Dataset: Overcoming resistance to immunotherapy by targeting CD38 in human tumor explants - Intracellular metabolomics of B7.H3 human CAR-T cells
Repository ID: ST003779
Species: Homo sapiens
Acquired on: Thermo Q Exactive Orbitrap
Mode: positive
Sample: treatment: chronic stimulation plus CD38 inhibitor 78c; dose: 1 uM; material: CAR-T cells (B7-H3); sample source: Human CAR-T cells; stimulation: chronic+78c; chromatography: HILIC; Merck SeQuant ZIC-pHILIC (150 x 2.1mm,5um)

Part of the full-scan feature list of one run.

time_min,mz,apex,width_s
2.19,260.134,1.1e6,6
2.19,130.086,1.0e6,8
2.19,324.119,9.9e5,9
2.19,181.097,9.8e5,8
2.19,321.131,8.8e5,6
2.19,228.087,8.0e5,8
2.19,261.087,7.9e5,8
2.19,223.140,7.8e5,6
2.19,276.098,7.1e5,22
2.19,238.082,6.3e5,7
2.19,249.087,6.1e5,23
2.19,435.151,6.1e5,12
2.19,194.081,6.1e5,9
2.19,359.099,6.1e5,7
2.19,259.150,6.0e5,5
2.19,305.157,5.9e5,8
2.19,304.093,5.7e5,8
2.19,269.101,5.6e5,16
2.19,226.071,5.5e5,13
2.19,260.103,5.3e5,12
2.19,219.113,5.0e5,10
2.19,221.092,5.0e5,12
2.19,249.145,4.8e5,8
2.19,404.157,4.7e5,6
2.19,125.090,4.6e5,8
2.19,229.109,4.6e5,15
2.19,195.113,4.4e5,20
2.19,263.114,4.1e5,30
2.19,281.113,4.0e5,6
2.19,180.102,4.0e5,19
2.19,269.077,4.0e5,17
2.19,210.076,3.9e5,9
2.19,335.098,3.8e5,6
2.19,184.170,3.7e5,5
2.19,198.113,3.7e5,41
2.19,202.086,3.6e5,9
2.19,253.155,3.6e5,10
2.19,225.124,3.5e5,36
2.19,256.093,3.5e5,23
2.19,318.108,3.5e5,15
2.19,291.146,3.1e5,8
2.19,233.092,3.1e5,22
2.19,126.092,2.8e5,36
2.19,261.098,2.7e5,19
2.19,292.092,2.6e5,27
2.19,196.097,2.5e5,14
2.21,227.103,2.2e6,10
2.21,194.104,2.2e6,7
2.21,101.071,2.2e6,8
2.21,170.093,2.1e6,7
2.21,126.066,2.1e6,7
2.21,202.109,2.1e6,6
2.21,168.113,2.1e6,5
2.21,138.066,2.0e6,5
2.21,152.082,2.0e6,12
2.21,126.103,1.9e6,5
2.21,262.151,1.9e6,7
2.21,206.104,1.9e6,6
2.21,144.113,1.9e6,7
2.21,164.093,1.8e6,6
2.21,97.076,1.8e6,9
2.21,139.098,1.8e6,6
2.21,150.103,1.8e6,6
2.21,178.109,1.7e6,6
2.21,145.097,1.7e6,6
2.21,138.103,1.7e6,6
2.21,165.077,1.6e6,5
2.21,205.109,1.5e6,5
2.21,177.114,1.5e6,6
2.21,225.087,1.5e6,13
2.21,165.114,1.5e6,5
2.21,174.149,1.5e6,8
2.21,232.119,1.5e6,6
2.21,161.082,1.5e6,6
2.21,218.103,1.4e6,6
2.21,197.104,1.4e6,6
2.21,347.085,1.4e6,10
2.21,156.077,1.4e6,5
2.21,176.093,1.4e6,6
2.21,191.093,1.4e6,6
2.21,148.087,1.4e6,6
2.21,113.071,1.4e6,9
2.21,188.093,1.4e6,5
2.21,111.092,1.3e6,5
2.21,209.104,1.3e6,6
2.21,127.087,1.3e6,6
2.21,184.108,1.3e6,6
2.21,216.124,1.3e6,5
2.21,141.077,1.3e6,9
2.21,284.133,1.3e6,8
2.21,246.135,1.3e6,6
2.21,115.087,1.2e6,7
2.21,183.124,1.2e6,6
2.21,102.066,1.2e6,8
2.21,128.082,1.1e6,7
2.21,223.119,1.1e6,6
2.21,125.082,1.1e6,24
2.21,173.082,1.1e6,5
2.21,189.114,1.1e6,6
2.21,222.135,1.0e6,6
2.21,204.125,1.0e6,6
2.21,153.077,1.0e6,7
2.21,130.098,1.0e6,8
2.21,114.066,1.0e6,7
2.21,234.135,1.0e6,6
2.21,244.119,1.0e6,7
2.21,195.088,9.7e5,7
2.21,134.071,9.5e5,6
2.21,259.130,9.5e5,6
2.21,196.108,9.4e5,6
2.21,219.124,9.3e5,7
2.21,142.061,9.0e5,7
2.21,180.088,8.7e5,8
2.21,310.213,8.5e5,9
2.21,117.066,8.4e5,8
2.21,200.145,8.3e5,13
2.21,99.055,8.3e5,9
2.21,180.113,8.2e5,7
2.21,187.098,8.1e5,6
2.21,177.077,8.0e5,6
2.21,287.233,8.0e5,5
2.21,142.098,7.9e5,8
2.21,241.119,7.4e5,30
2.21,203.093,7.4e5,7
2.21,131.082,7.3e5,7
2.21,162.076,7.3e5,12
2.21,129.102,7.0e5,6
2.21,143.082,7.0e5,8
2.21,109.076,7.0e5,9
2.21,153.114,6.9e5,6
2.21,180.077,6.9e5,9
2.21,322.104,6.9e5,30
2.21,150.066,6.7e5,7
2.21,135.067,6.4e5,6
2.21,234.097,6.4e5,15
2.21,255.135,6.4e5,5
2.21,116.082,6.3e5,7
2.21,196.119,6.2e5,10
2.21,341.171,6.2e5,13
2.21,168.077,6.1e5,7
2.21,204.087,5.9e5,9
2.21,215.103,5.9e5,5
2.21,145.072,5.8e5,5
2.21,209.139,5.7e5,8
2.21,235.119,5.7e5,8
2.21,185.103,5.5e5,6
2.21,174.077,5.3e5,9
2.21,328.150,5.2e5,30
2.21,156.113,5.2e5,6
2.21,228.124,5.1e5,9
2.21,257.150,4.7e5,14
2.21,210.134,4.5e5,6
2.21,274.151,4.4e5,9
2.21,230.140,4.4e5,12
2.21,173.092,4.4e5,7
2.21,198.149,4.3e5,7
2.21,107.061,4.3e5,9
2.21,258.170,4.2e5,7
2.21,191.082,4.0e5,13
2.21,349.151,3.8e5,12
2.21,304.129,3.7e5,13
2.21,314.161,3.6e5,23
2.21,114.055,3.6e5,19
2.21,102.091,3.2e5,80
2.21,329.171,3.0e5,7
2.23,310.104,2.3e6,21
2.23,341.098,7.8e5,14
2.23,218.212,6.5e5,17
2.23,206.045,5.6e5,16
2.23,156.102,3.2e5,42
2.23,222.156,2.8e5,27
2.23,277.130,2.7e5,38
2.25,211.108,1.1e6,23
2.25,189.064,5.2e5,16
2.25,167.118,4.7e5,23
2.25,125.108,4.6e5,21
2.27,153.102,7.5e5,21
2.27,154.086,3.0e5,27
2.27,125.067,2.5e5,14
2.29,423.152,1.8e6,28
2.29,244.082,7.6e5,21
2.29,305.077,5.0e5,21
2.29,277.043,3.4e5,20
2.29,158.081,3.3e5,91
2.29,153.139,2.6e5,6
2.31,184.061,2.2e6,13
2.31,274.092,1.9e6,15
2.31,283.030,1.2e6,25
2.31,234.077,1.1e6,24
2.31,233.103,9.6e5,19
2.31,200.056,6.8e5,13
2.31,201.040,5.9e5,14
2.31,237.087,3.1e5,43
2.31,718.574,2.5e5,19
2.31,263.103,2.4e5,12
2.33,212.149,8.4e5,15
2.33,240.087,2.9e5,30
2.33,142.086,2.5e5,64
2.33,141.018,2.4e5,10
2.35,240.064,3.9e5,17
